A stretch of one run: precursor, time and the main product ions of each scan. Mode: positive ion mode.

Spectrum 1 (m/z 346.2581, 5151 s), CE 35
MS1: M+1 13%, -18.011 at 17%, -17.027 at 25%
120.8855 <111> 137.0903 <155> 139.0642 <68> 144.8936 <64> 155.1248 <66> 156.9958 <82> 161.0922 <59> 165.0530 <131> 167.0625 <122> 169.1044 <179> 183.1064 <65> 227.1726 <70> 233.1805 <76> 239.1344 <82> 244.9330 <133> 247.2909 <137> 250.1662 <171> 250.9872 <136> 252.9793 <75> 265.2791 <78> 269.0103 <115> 280.1408 <111> 292.8188 <157> 300.2291 <82> 310.3475 <98> 315.2948 <83> 328.1922 <1000> 329.0319 <382>

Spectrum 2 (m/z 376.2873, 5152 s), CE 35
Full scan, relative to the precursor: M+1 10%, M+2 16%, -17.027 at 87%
153.0746 <24> 194.9894 <43> 200.1274 <40> 212.9294 <21> 225.0809 <33> 243.1151 <92> 249.1266 <26> 264.1391 <37> 285.9209 <36> 303.0243 <163> 312.9579 <85> 316.1037 <46> 323.1043 <63> 327.2810 <258> 330.9957 <25> 334.4068 <40> 335.2987 <32> 341.1553 <1000> 344.8675 <124> 346.3000 <75> 359.0088 <533> 367.0457 <165>

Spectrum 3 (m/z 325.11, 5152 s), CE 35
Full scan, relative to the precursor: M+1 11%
162.9629 <24> 212.0228 <29> 237.1201 <56> 247.2228 <38> 257.2716 <26> 258.9450 <65> 268.1900 <896> 269.1613 <1000> 271.3161 <20> 288.9856 <271> 293.1326 <223> 307.2725 <118>

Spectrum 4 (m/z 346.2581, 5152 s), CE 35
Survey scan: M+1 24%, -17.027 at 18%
125.1432 <257> 127.0744 <129> 141.0981 <183> 148.8878 <190> 168.9552 <166> 181.1830 <101> 191.0611 <91> 197.2226 <138> 199.1457 <174> 211.0253 <144> 219.0912 <57> 244.1814 <53> 251.3160 <849> 253.1165 <70> 261.1653 <84> 275.2771 <214> 279.2043 <466> 282.8981 <69> 286.2328 <48> 288.2047 <66> 293.3327 <291> 297.2524 <68> 301.0263 <69> 305.1625 <81> 310.2583 <255> 315.0812 <164> 328.1165 <384> 329.0692 <1000>

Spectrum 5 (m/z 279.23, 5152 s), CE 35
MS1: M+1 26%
94.9188 <35> 97.0934 <24> 98.9718 <24> 108.9883 <82> 123.0258 <230> 124.8512 <36> 137.1672 <29> 139.0312 <44> 147.1191 <38> 149.0450 <100> 159.1685 <136> 161.2032 <60> 166.9570 <190> 168.9211 <77> 173.0981 <55> 177.0784 <29> 179.1989 <93> 190.8911 <71> 195.0589 <97> 204.8852 <515> 209.0414 <178> 221.1317 <252> 223.2520 <241> 233.2370 <66> 235.0893 <35> 237.2300 <21> 243.2368 <503> 261.2614 <1000>

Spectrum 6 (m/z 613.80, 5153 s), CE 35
269.2002 <60> 357.8439 <66> 403.9308 <118> 481.1875 <66> 575.0132 <176> 581.3355 <413> 595.0671 <533> 596.4528 <1000> 597.2416 <61>

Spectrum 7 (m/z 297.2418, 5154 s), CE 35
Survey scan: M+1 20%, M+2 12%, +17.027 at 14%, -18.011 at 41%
196.9318 <35> 211.0652 <72> 213.0833 <39> 221.2314 <47> 237.1938 <34> 239.0928 <88> 251.0860 <48> 261.3165 <32> 279.1601 <1000>

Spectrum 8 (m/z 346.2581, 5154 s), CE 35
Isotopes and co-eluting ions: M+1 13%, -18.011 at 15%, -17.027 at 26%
108.9492 <80> 132.8901 <75> 136.8395 <119> 150.8797 <137> 153.0357 <116> 154.9708 <73> 165.0006 <151> 182.9950 <213> 197.1875 <132> 210.9682 <251> 213.1260 <79> 214.9798 <185> 215.9460 <89> 223.1772 <75> 227.1721 <105> 241.2409 <198> 251.2635 <495> 253.3076 <147> 261.1581 <387> 268.0026 <90> 275.2716 <124> 279.3434 <239> 291.2454 <87> 293.1273 <399> 310.3089 <789> 311.2624 <116> 328.1871 <1000> 329.1004 <424>

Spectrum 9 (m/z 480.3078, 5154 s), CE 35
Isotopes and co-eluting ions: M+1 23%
339.6625 <194> 340.3832 <1000> 440.0012 <32> 463.1430 <121>

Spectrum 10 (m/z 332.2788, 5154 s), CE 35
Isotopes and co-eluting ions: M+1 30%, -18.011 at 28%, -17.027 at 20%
140.8458 <679> 160.1857 <415> 195.1303 <599> 203.2440 <599> 227.1259 <476> 238.1328 <817> 240.2442 <353> 241.1553 <976> 252.9067 <321> 270.1434 <1000> 276.2457 <623> 300.8173 <551> 313.1100 <740>

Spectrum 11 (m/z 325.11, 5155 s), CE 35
135.0962 <70> 174.9325 <50> 227.0562 <86> 236.9898 <258> 252.7997 <80> 258.2737 <87> 268.1329 <444> 269.1816 <1000> 287.9024 <95> 289.2058 <609> 289.9135 <67> 293.2523 <686> 297.3600 <135> 306.8478 <111>

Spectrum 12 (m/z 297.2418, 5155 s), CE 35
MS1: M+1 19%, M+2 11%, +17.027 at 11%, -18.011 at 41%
171.0692 <23> 185.1774 <37> 197.1933 <56> 209.2092 <44> 211.2338 <33> 212.9056 <26> 221.2317 <27> 225.2001 <41> 227.1220 <35> 239.2469 <93> 243.1100 <76> 251.2621 <28> 256.8961 <27> 261.1286 <37> 279.2289 <1000>

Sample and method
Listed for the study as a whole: food metagenome, blank sample
MS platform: LTQ-FT (Thermo Fisher Scientific)
This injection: organism: food metagenome; food: Liquid milk
Project: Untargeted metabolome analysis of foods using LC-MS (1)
